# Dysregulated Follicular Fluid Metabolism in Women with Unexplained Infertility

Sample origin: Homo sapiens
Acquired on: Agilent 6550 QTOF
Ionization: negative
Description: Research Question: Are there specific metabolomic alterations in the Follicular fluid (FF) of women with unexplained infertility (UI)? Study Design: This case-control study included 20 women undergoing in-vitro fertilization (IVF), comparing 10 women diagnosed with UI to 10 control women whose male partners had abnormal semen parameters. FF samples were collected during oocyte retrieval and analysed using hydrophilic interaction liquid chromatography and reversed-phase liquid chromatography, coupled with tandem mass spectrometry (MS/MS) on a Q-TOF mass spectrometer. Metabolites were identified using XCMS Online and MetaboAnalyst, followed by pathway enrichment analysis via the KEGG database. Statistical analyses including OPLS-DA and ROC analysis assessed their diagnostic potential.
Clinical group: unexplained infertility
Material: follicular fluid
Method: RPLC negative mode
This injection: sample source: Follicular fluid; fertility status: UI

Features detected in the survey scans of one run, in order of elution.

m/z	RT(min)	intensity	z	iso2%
252.9885	6.93	1.8e3	-	-
464.0846	6.93	1.5e3	-	-
189.8645	6.93	1.3e3	-	-
310.8312	6.93	1.2e3	-	-
327.2106	6.93	1.2e3	-	-
594.9919	6.93	1.1e3	-	-
168.8319	6.93	1.1e3	-	-
311.2159	6.98	6.0e3	1	-
377.1802	6.98	3.8e3	1	44
158.8423	6.98	2.9e3	-	-
511.2791	6.98	2.8e3	-	-
280.9856	6.98	2.6e3	-	-
230.9994	6.98	1.6e3	-	-
459.9998	6.98	1.0e3	-	-
507.1186	6.98	1.0e3	-	-
464.2930	7.02	3.8e3	1	-
241.1748	7.02	2.8e3	-	-
398.2159	7.02	2.7e3	-	-
543.0200	7.02	2.7e3	-	-
154.9885	7.02	2.0e3	-	-
491.2921	7.02	1.7e3	-	-
783.3135	7.02	1.1e3	-	-
164.9227	7.05	2.8e3	-	-
469.0040	7.05	2.4e3	-	-
509.2624	7.05	2.3e3	-	-
531.2858	7.05	1.5e3	-	-
292.9814	7.12	2.5e3	-	-
370.9918	7.12	2.5e3	-	-
460.2810	7.12	2.3e3	-	-
415.2090	7.12	2.2e3	-	-
141.8647	7.12	2.2e3	-	-
225.8402	7.12	2.2e3	-	-
470.9968	7.12	2.1e3	-	-
222.8445	7.12	2.0e3	-	-
373.2000	7.12	1.9e3	-	-
557.0104	7.12	1.8e3	-	-
377.2473	7.12	1.6e3	-	-
282.9953	7.12	1.6e3	-	-
143.8617	7.12	1.6e3	-	-
193.0823	7.12	1.4e3	-	-
713.4621	7.17	5.4e3	-	-
336.9868	7.17	3.2e3	-	-
302.9851	7.17	2.6e3	-	-
310.9876	7.17	2.5e3	-	-
276.9873	7.17	1.9e3	-	-
260.9895	7.17	1.7e3	-	-
207.0013	7.17	1.1e3	-	-
208.9984	7.17	1.1e3	-	-
152.9920	7.17	1.0e3	-	-
613.0146	7.17	9.7e2	-	-
187.8672	7.21	5.2e3	-	-
304.9840	7.21	3.6e3	-	-
344.9908	7.21	2.5e3	-	-
146.9835	7.21	1.8e3	-	-
288.9900	7.21	1.6e3	-	-
819.4929	7.21	1.6e3	-	-
188.9948	7.21	1.4e3	-	-
206.9835	7.21	1.3e3	-	-
198.9928	7.21	1.2e3	-	-
301.0271	7.21	1.2e3	-	-
164.9899	7.21	1.1e3	-	-
132.8826	7.21	1.1e3	-	-
313.2312	7.27	5.2e3	-	-
348.9865	7.27	3.7e3	-	-
316.9815	7.27	3.5e3	-	-
346.9886	7.27	2.6e3	-	-
344.9869	7.27	2.4e3	-	-
230.9853	7.27	2.1e3	-	-
161.8407	7.27	2.1e3	-	-
448.1256	7.27	1.7e3	-	-
385.1978	7.27	1.6e3	-	-
385.1620	7.27	1.6e3	-	-
525.2156	7.27	1.2e3	-	-
232.9984	7.27	1.2e3	-	-
613.2225	7.27	1.1e3	-	-
583.2461	7.33	5.1e3	1	-
374.9852	7.33	4.5e3	-	-
362.9915	7.33	3.7e3	-	-
324.9879	7.33	3.0e3	-	-
267.1894	7.33	2.5e3	-	-
527.0059	7.33	2.1e3	-	-
320.9886	7.33	2.0e3	-	-
474.2309	7.33	1.6e3	-	-
128.9926	7.33	1.6e3	-	-
132.9872	7.33	1.2e3	-	-
491.1856	7.33	1.1e3	-	-
330.9869	7.41	3.1e3	-	-
314.9842	7.41	2.6e3	-	-
338.9899	7.41	2.5e3	-	-
268.9900	7.41	1.9e3	-	-
878.4704	7.41	1.5e3	-	-
589.0018	7.41	1.4e3	-	-
384.9887	7.48	3.7e3	-	-
248.9893	7.48	2.5e3	-	-
282.9762	7.48	2.4e3	-	-
294.9845	7.48	2.0e3	-	-
288.9847	7.48	1.9e3	-	-
130.9887	7.48	1.9e3	-	-
880.4851	7.48	1.7e3	-	-
611.0077	7.48	1.5e3	-	-
